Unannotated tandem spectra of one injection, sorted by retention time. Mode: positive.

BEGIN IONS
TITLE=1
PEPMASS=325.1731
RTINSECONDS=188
97.066 6
109.063 5
124.076 13
136.076 44
137.079 7
164.071 100
165.075 15
177.150 4
198.028 4
222.148 6
END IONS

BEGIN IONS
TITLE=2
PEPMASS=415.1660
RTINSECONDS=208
171.032 4
209.048 15
209.075 4
227.058 62
228.062 4
245.069 100
246.072 8
263.081 84
264.084 9
281.086 5
END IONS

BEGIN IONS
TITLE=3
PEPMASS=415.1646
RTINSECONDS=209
153.023 7
171.032 8
209.050 10
227.059 55
245.069 97
246.072 18
263.081 100
264.086 10
281.089 9
415.168 9
END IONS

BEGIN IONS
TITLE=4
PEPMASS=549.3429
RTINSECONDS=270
299.175 58
300.185 100
301.185 18
424.257 11
425.262 14
426.270 9
549.344 30
END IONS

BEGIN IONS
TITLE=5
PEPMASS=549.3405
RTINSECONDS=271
93.071 6
97.064 5
197.075 5
299.175 59
300.181 100
301.188 18
424.265 11
425.265 24
426.277 11
549.348 30
END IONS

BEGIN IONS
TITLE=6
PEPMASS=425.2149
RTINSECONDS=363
84.082 8
119.085 7
121.063 10
123.041 14
169.101 7
252.268 100
253.273 18
270.281 25
406.276 10
423.191 9
END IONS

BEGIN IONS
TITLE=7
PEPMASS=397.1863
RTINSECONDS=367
123.042 65
123.084 46
133.104 47
135.117 57
139.008 79
165.051 47
173.132 46
209.078 53
223.097 100
267.120 72
END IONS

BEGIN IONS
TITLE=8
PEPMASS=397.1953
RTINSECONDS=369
107.084 5
123.041 17
123.080 8
137.061 6
179.067 6
181.081 10
209.079 8
395.175 6
397.198 100
END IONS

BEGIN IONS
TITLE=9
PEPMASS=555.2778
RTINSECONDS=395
123.042 62
137.058 41
179.068 34
181.082 41
193.083 70
197.077 53
237.111 50
552.282 100
553.277 90
553.377 48
END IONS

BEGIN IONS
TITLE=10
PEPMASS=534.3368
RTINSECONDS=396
121.064 5
137.055 5
149.134 5
165.051 5
193.083 5
197.077 5
209.077 6
221.119 5
253.105 4
534.335 100
END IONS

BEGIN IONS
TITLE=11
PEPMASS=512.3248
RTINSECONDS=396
89.060 9
123.042 13
181.084 10
209.079 10
237.111 15
239.091 7
267.116 8
312.289 10
509.312 10
512.327 100
END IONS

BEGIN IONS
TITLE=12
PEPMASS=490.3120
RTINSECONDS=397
89.060 7
123.041 8
209.078 7
283.112 6
405.195 6
423.212 6
441.219 6
487.299 6
487.803 5
490.310 100
END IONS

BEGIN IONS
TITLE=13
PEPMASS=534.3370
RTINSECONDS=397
123.041 5
137.057 4
179.065 4
188.104 4
197.078 8
211.094 5
221.136 4
531.286 3
531.820 4
534.336 100
END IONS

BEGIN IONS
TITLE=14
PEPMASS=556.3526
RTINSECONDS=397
123.043 8
133.087 5
179.067 4
181.084 7
193.084 4
309.169 5
525.282 4
553.282 40
554.284 16
556.350 100
END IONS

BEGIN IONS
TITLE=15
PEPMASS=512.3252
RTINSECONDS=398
102.072 6
123.039 9
123.081 6
137.055 6
177.118 5
179.105 6
195.099 5
197.077 9
237.108 6
512.325 100
END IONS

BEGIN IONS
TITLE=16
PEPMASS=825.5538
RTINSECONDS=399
99.045 1
181.086 2
193.083 1
211.093 1
237.109 2
267.122 1
271.114 2
293.174 1
411.211 2
825.555 100
END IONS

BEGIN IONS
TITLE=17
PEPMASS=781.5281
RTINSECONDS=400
123.043 1
138.062 1
181.082 1
195.098 1
197.080 2
237.111 1
255.119 1
293.171 1
413.180 1
781.529 100
END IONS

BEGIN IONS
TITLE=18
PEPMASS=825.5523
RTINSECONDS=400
123.043 3
137.059 2
181.083 1
223.096 3
265.135 2
267.120 3
295.152 2
325.157 2
481.259 1
825.553 100
END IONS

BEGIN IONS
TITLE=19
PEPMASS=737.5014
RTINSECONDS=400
97.067 1
123.041 2
137.057 2
181.084 1
197.078 2
209.076 1
293.137 1
735.368 2
735.485 2
737.502 100
END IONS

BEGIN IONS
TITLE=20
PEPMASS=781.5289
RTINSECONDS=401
123.042 4
179.069 2
181.084 2
197.078 2
207.099 1
237.105 2
277.144 2
381.198 1
385.184 2
781.529 100
END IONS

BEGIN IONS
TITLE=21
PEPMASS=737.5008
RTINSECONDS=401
123.040 1
193.083 2
237.110 4
251.128 2
311.097 2
311.153 1
386.184 1
735.389 2
735.446 2
737.503 100
END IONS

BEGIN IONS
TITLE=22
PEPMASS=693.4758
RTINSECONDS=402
97.063 2
123.040 3
193.082 2
209.080 2
237.110 3
253.109 3
385.180 3
691.377 3
691.416 3
693.477 100
END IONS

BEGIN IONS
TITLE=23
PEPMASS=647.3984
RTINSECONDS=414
123.042 22
133.086 20
137.058 12
197.080 12
255.119 17
329.155 16
644.403 53
644.906 24
645.401 35
647.392 100
END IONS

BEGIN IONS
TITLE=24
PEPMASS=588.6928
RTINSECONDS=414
123.041 21
133.087 25
181.082 21
197.077 23
255.118 16
585.371 96
585.871 54
586.375 32
587.014 16
588.691 100
END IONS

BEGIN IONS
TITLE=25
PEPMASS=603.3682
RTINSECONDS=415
89.060 9
123.041 10
133.085 8
181.083 8
195.101 9
209.080 8
600.376 24
600.880 16
601.381 8
603.367 100
END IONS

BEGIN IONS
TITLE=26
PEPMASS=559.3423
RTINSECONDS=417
89.058 24
133.085 29
181.083 42
195.097 20
197.077 20
209.077 30
311.144 22
557.292 19
557.346 43
559.343 100
END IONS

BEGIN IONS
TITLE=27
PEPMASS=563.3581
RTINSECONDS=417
89.062 3
193.083 3
267.123 4
285.133 4
559.673 3
560.003 4
561.296 4
561.396 100
563.359 57
END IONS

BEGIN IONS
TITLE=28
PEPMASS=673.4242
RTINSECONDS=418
133.086 6
137.057 6
195.100 3
237.109 4
255.122 4
283.114 3
329.153 4
385.184 3
671.420 4
673.421 100
END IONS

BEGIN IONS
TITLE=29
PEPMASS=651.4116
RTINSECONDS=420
133.086 5
137.058 3
181.082 4
197.078 3
239.127 3
243.132 3
648.057 4
648.415 5
649.452 13
651.409 100
END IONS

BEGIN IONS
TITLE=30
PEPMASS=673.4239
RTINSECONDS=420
89.059 4
123.041 7
123.080 4
137.058 4
181.083 4
197.080 4
223.093 3
313.159 4
341.163 4
673.424 100
END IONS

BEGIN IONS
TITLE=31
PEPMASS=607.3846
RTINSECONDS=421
89.060 2
123.041 5
177.114 3
193.085 3
255.117 2
285.137 3
329.156 3
604.035 4
605.421 15
607.383 100
END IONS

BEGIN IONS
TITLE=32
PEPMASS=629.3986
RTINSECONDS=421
123.043 8
123.081 4
181.082 7
193.084 4
197.078 5
237.107 4
291.156 4
295.115 4
329.161 4
629.399 100
END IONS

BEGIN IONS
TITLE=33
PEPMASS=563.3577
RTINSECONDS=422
133.086 8
193.084 3
195.099 3
211.088 3
519.238 4
523.268 11
537.248 2
561.331 3
561.398 22
563.357 100
END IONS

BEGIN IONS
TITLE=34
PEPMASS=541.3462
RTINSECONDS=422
133.085 3
137.061 3
179.104 3
181.081 3
223.093 4
237.110 5
239.125 3
269.133 3
538.262 3
541.345 100
END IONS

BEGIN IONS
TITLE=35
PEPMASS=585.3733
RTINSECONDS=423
123.042 6
133.087 5
137.056 5
181.083 4
197.075 4
209.077 4
223.090 4
267.123 4
583.260 4
585.372 100
END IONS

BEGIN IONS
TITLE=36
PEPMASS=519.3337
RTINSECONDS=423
89.060 4
123.042 5
137.061 4
179.069 4
183.063 4
197.078 6
271.114 5
516.822 4
517.370 31
519.333 100
END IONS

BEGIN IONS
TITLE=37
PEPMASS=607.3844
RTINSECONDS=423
123.043 10
133.089 5
137.056 5
179.069 4
181.083 5
197.079 6
329.159 4
604.036 6
605.421 20
607.385 100
END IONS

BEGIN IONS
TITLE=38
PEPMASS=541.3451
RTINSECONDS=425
89.059 5
123.042 9
181.085 6
195.098 5
223.093 5
237.109 7
295.152 5
539.265 7
539.357 7
541.346 100
END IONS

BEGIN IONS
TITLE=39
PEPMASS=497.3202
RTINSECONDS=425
89.060 8
123.042 12
181.084 6
195.100 7
209.078 9
235.129 7
237.116 7
255.122 8
495.341 22
497.318 100
END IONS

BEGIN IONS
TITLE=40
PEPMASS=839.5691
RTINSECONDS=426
123.042 4
137.057 2
179.104 1
223.094 1
235.134 2
255.126 1
443.219 2
445.332 2
837.569 2
839.571 100
END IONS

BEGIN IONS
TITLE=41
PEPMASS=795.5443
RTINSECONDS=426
123.041 2
137.056 2
197.080 2
209.079 2
237.111 1
283.115 1
325.125 2
325.165 2
357.143 1
795.545 100
END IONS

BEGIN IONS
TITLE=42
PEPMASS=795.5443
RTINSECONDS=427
123.041 4
137.057 2
197.076 2
209.079 2
237.112 2
239.126 1
255.120 1
415.190 1
793.492 1
795.544 100
END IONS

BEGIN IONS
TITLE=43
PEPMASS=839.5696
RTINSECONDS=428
123.040 3
137.056 4
179.069 2
237.109 2
267.124 2
279.123 2
369.191 2
397.196 2
415.192 2
839.570 100
END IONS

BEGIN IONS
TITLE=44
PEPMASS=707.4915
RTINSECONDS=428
179.067 3
197.081 2
237.111 2
255.121 2
293.140 2
311.145 2
341.157 2
353.198 1
705.362 1
707.490 100
END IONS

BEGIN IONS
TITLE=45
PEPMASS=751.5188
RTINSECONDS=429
123.043 7
179.066 2
181.082 3
183.064 1
197.079 1
209.078 4
748.384 1
749.379 1
749.468 1
751.520 100
END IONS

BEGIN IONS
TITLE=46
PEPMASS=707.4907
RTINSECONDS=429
123.042 3
137.059 3
209.078 3
211.091 2
237.107 2
255.126 2
351.180 2
385.188 2
415.202 2
707.492 100
END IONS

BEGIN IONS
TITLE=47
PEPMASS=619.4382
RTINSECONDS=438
331.955 10
393.972 14
413.976 11
415.975 11
455.989 11
475.994 17
477.989 25
540.006 72
558.017 22
619.438 100
END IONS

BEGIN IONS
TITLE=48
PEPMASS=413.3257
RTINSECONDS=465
109.103 10
123.040 11
123.078 6
147.116 9
175.149 7
181.082 7
197.076 6
209.074 13
223.092 8
413.325 100
END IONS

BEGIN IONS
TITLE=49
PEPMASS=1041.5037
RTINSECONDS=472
521.254 100
522.260 36
523.263 11
END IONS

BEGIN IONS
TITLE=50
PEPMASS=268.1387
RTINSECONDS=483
195.091 58
196.099 31
202.098 83
203.105 41
209.105 58
210.114 57
216.098 53
223.105 35
224.112 25
238.127 100
END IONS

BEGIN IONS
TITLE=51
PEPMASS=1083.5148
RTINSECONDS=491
535.270 100
536.274 39
537.284 22
538.290 5
END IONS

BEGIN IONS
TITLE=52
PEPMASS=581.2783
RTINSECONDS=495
123.041 26
137.056 14
181.082 12
237.109 11
279.123 13
295.147 12
323.149 24
351.180 12
550.251 12
581.276 100
END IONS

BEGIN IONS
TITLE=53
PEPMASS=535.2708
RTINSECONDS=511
123.041 8
137.058 6
179.069 4
197.078 4
237.110 6
251.125 4
255.120 5
463.288 5
533.375 6
535.270 100
END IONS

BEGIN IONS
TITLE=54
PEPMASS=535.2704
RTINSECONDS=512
121.100 4
123.042 7
137.058 7
195.097 5
235.132 5
237.114 6
279.120 5
533.247 6
533.380 4
535.271 100
END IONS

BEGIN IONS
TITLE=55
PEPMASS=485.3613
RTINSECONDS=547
123.042 23
123.081 8
181.084 12
195.098 13
209.078 13
211.093 5
237.110 13
253.139 5
295.154 8
485.358 100
END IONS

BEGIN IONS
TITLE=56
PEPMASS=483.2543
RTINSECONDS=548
123.043 100
163.074 43
165.053 29
179.104 29
181.082 48
197.078 37
209.079 52
223.098 41
237.110 79
295.151 44
END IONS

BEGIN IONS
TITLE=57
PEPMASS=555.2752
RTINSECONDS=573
123.042 100
137.057 60
181.083 64
195.101 50
197.080 26
209.077 28
237.109 46
255.118 31
295.152 34
311.148 31
END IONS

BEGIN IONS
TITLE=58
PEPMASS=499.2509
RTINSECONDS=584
123.042 100
137.058 36
181.084 62
195.100 40
197.078 30
235.131 31
237.110 56
251.123 30
255.120 36
295.152 40
END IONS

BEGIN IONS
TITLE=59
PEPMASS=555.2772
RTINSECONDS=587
123.042 100
137.057 43
181.082 53
193.084 46
195.100 61
209.078 39
223.096 34
237.111 44
251.127 38
295.151 34
END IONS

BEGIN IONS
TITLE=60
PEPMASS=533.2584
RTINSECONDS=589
123.041 100
137.057 56
179.065 26
193.083 40
197.077 45
211.094 37
255.121 33
271.116 26
530.460 32
531.350 26
END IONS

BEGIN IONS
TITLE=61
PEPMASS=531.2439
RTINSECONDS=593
123.041 100
137.057 43
181.082 36
193.083 25
197.079 57
211.093 26
237.111 28
255.119 34
267.121 30
529.458 52
END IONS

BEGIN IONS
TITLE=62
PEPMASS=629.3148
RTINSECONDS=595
123.042 100
137.057 64
181.082 53
195.099 37
197.077 38
237.110 58
255.120 43
295.151 46
311.147 34
329.157 55
END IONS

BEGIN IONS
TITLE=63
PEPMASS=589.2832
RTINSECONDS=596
123.042 100
137.057 59
181.083 68
195.099 40
197.077 55
237.109 38
255.118 57
311.149 38
329.157 53
587.501 50
END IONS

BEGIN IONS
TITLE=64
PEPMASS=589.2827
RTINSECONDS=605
123.042 100
137.056 83
181.084 46
193.084 44
195.099 39
197.079 66
209.077 42
237.108 57
255.119 57
329.159 54
END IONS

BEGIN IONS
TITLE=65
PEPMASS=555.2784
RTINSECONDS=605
123.042 100
137.056 34
179.069 26
181.083 57
195.099 34
197.078 24
209.079 28
237.111 72
251.124 39
311.148 24
END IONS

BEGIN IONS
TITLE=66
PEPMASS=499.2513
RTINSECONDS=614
123.042 100
137.057 49
179.068 36
181.084 78
193.083 29
195.099 77
209.075 33
237.110 72
255.120 30
295.150 43
END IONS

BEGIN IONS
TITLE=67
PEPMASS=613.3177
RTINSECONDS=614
123.042 100
181.084 59
193.084 36
197.078 38
209.077 43
237.110 48
255.122 46
295.149 50
311.146 48
329.158 51
END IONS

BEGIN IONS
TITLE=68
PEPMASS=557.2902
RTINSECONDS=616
123.041 100
137.058 42
181.084 51
193.083 34
195.100 42
197.078 43
223.092 31
237.109 45
255.120 48
295.154 32
END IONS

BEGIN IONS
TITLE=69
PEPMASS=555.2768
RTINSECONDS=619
123.042 100
137.057 43
181.084 92
193.083 40
195.098 45
197.078 47
237.111 67
253.141 39
295.151 60
311.147 45
END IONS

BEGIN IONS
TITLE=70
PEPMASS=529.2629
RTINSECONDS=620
123.041 100
137.058 58
181.083 44
193.082 24
195.098 24
197.078 46
209.078 41
223.094 28
255.119 35
283.115 26
END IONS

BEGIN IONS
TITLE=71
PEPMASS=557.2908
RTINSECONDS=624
123.041 100
137.057 49
181.084 68
195.098 43
197.078 40
209.079 37
237.111 53
253.139 38
295.150 47
311.146 34
END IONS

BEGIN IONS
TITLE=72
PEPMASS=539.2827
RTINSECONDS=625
123.042 100
181.083 52
193.084 45
195.099 63
209.078 51
223.094 41
237.109 83
293.135 40
295.152 57
537.266 43
END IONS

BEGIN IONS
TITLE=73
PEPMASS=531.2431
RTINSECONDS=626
123.042 100
137.057 52
179.066 29
181.084 43
193.085 36
195.099 43
197.078 69
211.094 42
237.109 30
255.120 51
END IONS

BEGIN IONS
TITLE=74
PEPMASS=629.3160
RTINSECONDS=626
123.041 100
137.056 54
181.084 82
195.099 42
197.079 57
209.079 39
237.110 50
255.120 53
325.162 38
329.158 58
END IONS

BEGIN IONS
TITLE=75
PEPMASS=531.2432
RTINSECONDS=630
123.041 100
137.057 68
181.083 53
195.099 47
197.078 51
209.077 42
237.110 43
251.125 31
255.121 57
267.119 31
END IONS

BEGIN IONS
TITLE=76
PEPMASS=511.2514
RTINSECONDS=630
123.042 100
137.058 44
181.085 46
193.084 41
197.079 34
209.078 59
237.110 61
267.120 45
325.164 36
509.272 37
END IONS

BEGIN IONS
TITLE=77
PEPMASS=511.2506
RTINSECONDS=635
123.041 100
137.057 49
181.085 40
195.100 45
197.079 43
209.078 87
223.093 49
237.109 53
267.119 55
509.303 36
END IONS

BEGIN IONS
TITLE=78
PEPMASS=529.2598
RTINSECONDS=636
123.041 100
137.057 28
179.069 29
181.084 26
193.083 26
197.078 36
209.077 38
237.112 31
255.120 34
267.120 30
END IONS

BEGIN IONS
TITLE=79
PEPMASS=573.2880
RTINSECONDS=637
123.042 100
137.058 35
181.083 62
195.098 53
197.079 52
209.079 38
237.106 42
255.121 35
295.154 49
329.156 39
END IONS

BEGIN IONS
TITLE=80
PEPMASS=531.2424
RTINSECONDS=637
123.041 100
137.057 76
181.083 57
183.063 28
193.083 30
195.099 36
197.079 68
209.079 40
237.109 47
255.120 59
END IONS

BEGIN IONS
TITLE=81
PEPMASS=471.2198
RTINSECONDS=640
123.042 100
137.055 33
181.084 70
193.082 31
197.078 45
207.097 40
209.078 88
223.093 55
237.108 39
255.121 43
END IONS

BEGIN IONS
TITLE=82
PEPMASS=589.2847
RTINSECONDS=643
123.041 100
137.057 39
181.084 75
195.099 36
197.078 47
211.094 34
237.113 32
255.121 46
311.145 32
329.158 50
END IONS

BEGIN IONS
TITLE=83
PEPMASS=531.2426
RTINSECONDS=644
123.042 100
137.057 82
179.068 34
181.084 55
197.077 56
209.079 41
211.093 28
237.111 38
255.120 60
267.117 29
END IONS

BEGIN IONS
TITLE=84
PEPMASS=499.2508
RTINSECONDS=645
123.042 100
179.068 37
181.084 85
195.099 46
197.079 51
223.096 33
235.131 40
237.109 79
255.118 43
309.165 32
END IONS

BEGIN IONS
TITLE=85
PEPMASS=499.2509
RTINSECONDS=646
123.041 100
177.088 54
179.067 58
181.083 97
193.083 54
195.098 70
237.109 94
251.126 51
255.120 54
295.151 59
END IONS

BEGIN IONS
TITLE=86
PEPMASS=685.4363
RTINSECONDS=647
123.041 9
137.056 4
181.083 5
195.100 6
209.078 4
255.121 7
329.159 5
369.188 4
381.187 5
685.436 100
END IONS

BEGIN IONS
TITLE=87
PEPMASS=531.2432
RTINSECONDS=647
123.042 100
137.058 67
181.084 54
193.083 26
197.078 38
209.075 38
211.094 30
237.109 31
255.119 67
267.119 34
END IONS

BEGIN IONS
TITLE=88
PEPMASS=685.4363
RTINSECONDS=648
123.042 7
137.057 5
181.085 5
197.079 6
209.079 3
237.109 5
255.121 5
329.157 5
369.188 3
685.437 100
END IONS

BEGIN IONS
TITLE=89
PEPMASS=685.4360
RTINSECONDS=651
123.042 3
181.084 3
195.100 2
197.079 2
209.077 2
237.108 2
255.119 2
329.158 2
385.185 2
685.436 100
END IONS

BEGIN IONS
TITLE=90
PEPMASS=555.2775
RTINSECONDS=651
123.043 100
137.058 30
181.083 59
193.083 50
195.100 44
223.096 29
237.110 62
251.126 27
267.120 26
295.153 46
END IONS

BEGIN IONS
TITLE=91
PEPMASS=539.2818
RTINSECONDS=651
123.042 100
179.067 46
181.084 66
195.100 49
209.079 56
235.131 71
237.109 75
293.136 40
295.152 62
537.271 53
END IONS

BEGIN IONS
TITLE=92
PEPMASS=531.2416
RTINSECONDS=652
123.042 100
137.057 42
179.068 27
181.083 53
193.084 25
197.078 67
209.078 37
211.095 25
237.109 27
267.120 25
END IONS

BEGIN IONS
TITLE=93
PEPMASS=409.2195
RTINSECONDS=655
123.042 82
179.067 58
179.103 38
223.095 57
237.109 100
277.140 35
295.152 36
351.176 37
407.204 37
409.215 54
END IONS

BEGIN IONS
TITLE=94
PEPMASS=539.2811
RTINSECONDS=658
123.042 100
137.056 30
179.067 40
181.083 59
195.099 34
209.078 32
235.130 43
237.110 63
251.125 43
295.151 61
END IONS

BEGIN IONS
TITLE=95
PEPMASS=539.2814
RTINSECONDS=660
123.041 100
137.057 35
181.084 73
195.098 59
209.079 53
235.131 39
237.110 77
282.279 45
295.152 58
537.261 37
END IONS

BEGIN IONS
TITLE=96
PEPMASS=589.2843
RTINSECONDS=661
123.042 100
137.058 70
179.069 30
181.085 54
195.098 38
197.078 51
237.110 37
255.123 61
295.153 34
329.158 49
END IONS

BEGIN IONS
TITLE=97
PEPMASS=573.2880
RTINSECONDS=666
123.042 100
137.058 71
181.083 83
195.100 72
197.078 58
237.110 69
255.120 68
295.151 44
311.147 46
329.156 54
END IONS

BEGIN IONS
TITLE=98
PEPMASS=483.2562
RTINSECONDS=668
123.042 96
179.068 35
181.083 50
195.098 49
209.079 36
223.094 37
235.131 41
237.110 100
295.154 45
483.256 48
END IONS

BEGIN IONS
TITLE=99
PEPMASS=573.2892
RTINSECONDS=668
123.042 100
137.057 48
179.068 29
181.084 72
195.099 62
197.078 51
237.110 57
255.121 37
295.150 33
329.157 42
END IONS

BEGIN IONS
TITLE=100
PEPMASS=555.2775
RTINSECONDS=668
123.042 100
137.057 42
181.083 62
195.099 60
209.079 41
237.108 68
295.149 54
309.164 33
311.144 35
553.292 40
END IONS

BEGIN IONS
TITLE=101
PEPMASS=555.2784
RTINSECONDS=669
123.041 100
137.058 41
179.067 31
181.083 70
195.098 40
197.078 53
209.078 32
237.110 93
251.122 38
295.152 41
END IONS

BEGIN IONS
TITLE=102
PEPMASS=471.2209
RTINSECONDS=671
123.041 100
137.058 45
181.084 75
193.085 40
209.079 54
223.094 56
237.111 44
255.121 45
267.121 30
469.241 38
END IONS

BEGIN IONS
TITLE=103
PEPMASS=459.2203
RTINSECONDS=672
121.062 25
123.042 100
137.058 53
181.084 35
183.064 55
193.086 20
197.079 38
237.109 25
255.120 55
269.134 43
END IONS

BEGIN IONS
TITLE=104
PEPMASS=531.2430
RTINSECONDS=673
123.042 100
137.057 70
181.084 33
193.082 29
195.099 33
197.078 56
209.080 39
211.092 28
251.125 31
255.120 35
END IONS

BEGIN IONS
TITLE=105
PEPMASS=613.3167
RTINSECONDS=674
123.042 100
137.057 45
181.083 68
195.100 55
209.079 38
237.110 57
255.122 46
295.151 39
311.148 37
329.158 43
END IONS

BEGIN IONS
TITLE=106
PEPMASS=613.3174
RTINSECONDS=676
123.042 100
181.083 55
195.100 55
197.078 46
209.078 49
237.110 92
255.119 42
295.152 59
311.150 41
329.158 66
END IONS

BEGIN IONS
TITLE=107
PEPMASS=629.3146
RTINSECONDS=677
123.041 100
137.057 61
181.083 72
195.099 61
197.078 55
237.109 63
255.120 52
311.148 42
323.146 42
329.160 71
END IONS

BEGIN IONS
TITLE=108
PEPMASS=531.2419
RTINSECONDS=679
123.041 100
137.057 51
179.068 27
181.082 42
195.098 34
197.080 47
209.078 32
237.111 34
255.119 52
529.266 28
END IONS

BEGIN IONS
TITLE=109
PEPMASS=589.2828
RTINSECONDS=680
123.042 100
137.058 69
181.083 94
193.083 32
195.100 52
197.079 73
237.110 49
255.119 59
329.158 77
587.302 35
END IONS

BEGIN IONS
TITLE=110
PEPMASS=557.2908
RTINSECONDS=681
123.041 100
137.056 47
181.084 80
195.099 65
197.079 51
223.094 46
237.110 80
251.126 37
255.120 51
557.294 37
END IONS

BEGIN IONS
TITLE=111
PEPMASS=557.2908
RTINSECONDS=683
123.041 100
137.058 75
179.068 43
181.084 90
197.078 50
223.094 44
237.109 67
255.120 41
295.151 53
311.147 39
END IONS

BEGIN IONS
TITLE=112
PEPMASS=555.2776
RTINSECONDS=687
123.041 100
137.057 49
181.084 67
193.085 45
195.099 63
197.078 50
209.079 43
237.111 80
251.126 47
295.153 49
END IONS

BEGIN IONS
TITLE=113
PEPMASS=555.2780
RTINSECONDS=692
123.042 100
137.057 49
181.084 72
193.085 35
195.099 55
197.079 42
237.109 77
251.126 36
295.152 50
309.169 40
END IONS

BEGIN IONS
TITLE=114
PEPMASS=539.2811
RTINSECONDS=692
123.042 100
181.085 85
193.082 41
195.099 58
209.079 44
223.095 43
237.111 83
295.153 47
537.273 42
539.287 37
END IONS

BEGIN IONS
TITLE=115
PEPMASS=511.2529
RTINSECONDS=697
123.041 100
137.057 33
181.083 71
193.081 34
195.099 49
197.078 41
209.077 63
223.096 32
237.111 54
509.264 42
END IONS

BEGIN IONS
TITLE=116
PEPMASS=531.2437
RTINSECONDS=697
123.042 100
137.058 70
179.068 38
181.084 46
195.099 44
197.078 66
209.079 38
237.109 37
255.121 89
267.120 50
END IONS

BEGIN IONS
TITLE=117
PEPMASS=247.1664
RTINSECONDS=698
83.062 12
107.058 8
124.086 100
125.090 11
148.088 21
165.114 10
END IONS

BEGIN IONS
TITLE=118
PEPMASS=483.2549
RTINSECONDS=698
123.042 100
137.058 36
181.083 40
193.084 40
195.097 33
209.078 41
223.094 38
237.110 88
295.152 64
483.251 35
END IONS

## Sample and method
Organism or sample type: Ceratotherium simum simum
Acquired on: maXis
Preparation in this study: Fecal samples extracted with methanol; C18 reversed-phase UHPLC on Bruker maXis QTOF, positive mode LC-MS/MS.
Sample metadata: extract: methanol; method: C18 UHPLC, Bruker maXis QTOF, positive mode; material: feces
Dataset: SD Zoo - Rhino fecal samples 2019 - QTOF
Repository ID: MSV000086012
